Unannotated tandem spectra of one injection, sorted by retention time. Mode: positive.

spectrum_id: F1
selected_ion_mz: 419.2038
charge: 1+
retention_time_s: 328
mzs: [71.0861, 81.0702, 82.0463, 99.0812, 105.0699, 173.1181, 264.9547, 419.1990]
intensities: [0.10, 0.07, 0.05, 0.08, 0.11, 0.07, 0.06, 1.00]

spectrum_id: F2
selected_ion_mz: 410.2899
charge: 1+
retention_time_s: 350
mzs: [71.8804, 173.0983, 184.0728]
intensities: [0.74, 1.00, 0.95]

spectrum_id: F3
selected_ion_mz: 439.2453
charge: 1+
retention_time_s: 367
mzs: [58.3271, 71.3206, 83.8025, 88.2869, 108.7613, 131.0610, 184.0733, 439.2446]
intensities: [0.03, 0.03, 0.03, 0.03, 0.04, 0.04, 0.22, 1.00]

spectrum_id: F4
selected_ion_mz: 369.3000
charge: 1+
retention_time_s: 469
mzs: [54.8923, 60.0421, 60.0448, 81.0703, 83.0858, 86.0603, 97.1011, 297.2515, 304.1593, 326.3032, 369.2969]
intensities: [0.02, 0.02, 0.02, 0.02, 0.02, 0.04, 0.02, 0.02, 0.02, 0.03, 1.00]

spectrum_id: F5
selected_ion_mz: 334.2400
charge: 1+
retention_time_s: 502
mzs: [82.5214, 190.4021, 334.2425]
intensities: [0.13, 0.14, 1.00]

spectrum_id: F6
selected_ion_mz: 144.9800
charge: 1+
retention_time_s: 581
mzs: [62.9294, 103.9555, 121.9660, 144.9819]
intensities: [0.19, 0.11, 1.00, 0.05]

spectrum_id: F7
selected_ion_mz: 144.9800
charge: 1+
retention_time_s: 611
mzs: [62.9294, 103.9554, 121.9660, 144.9820]
intensities: [0.20, 0.11, 1.00, 0.04]

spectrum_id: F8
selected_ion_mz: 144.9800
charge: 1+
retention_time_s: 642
mzs: [62.9293, 103.9553, 121.9659, 144.9816]
intensities: [0.21, 0.11, 1.00, 0.04]

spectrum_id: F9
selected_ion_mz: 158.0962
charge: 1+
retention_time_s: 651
mzs: [52.7446, 54.1294, 90.9766, 130.6676, 158.0961]
intensities: [0.05, 0.05, 0.29, 0.06, 1.00]

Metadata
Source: Mus musculus
MS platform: Q Exactive
Method: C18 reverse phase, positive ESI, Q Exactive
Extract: methanol-water (1:1)
Sex: female
Material: kidney
Title: ABX 3D Mouse Plates 17-21
Repository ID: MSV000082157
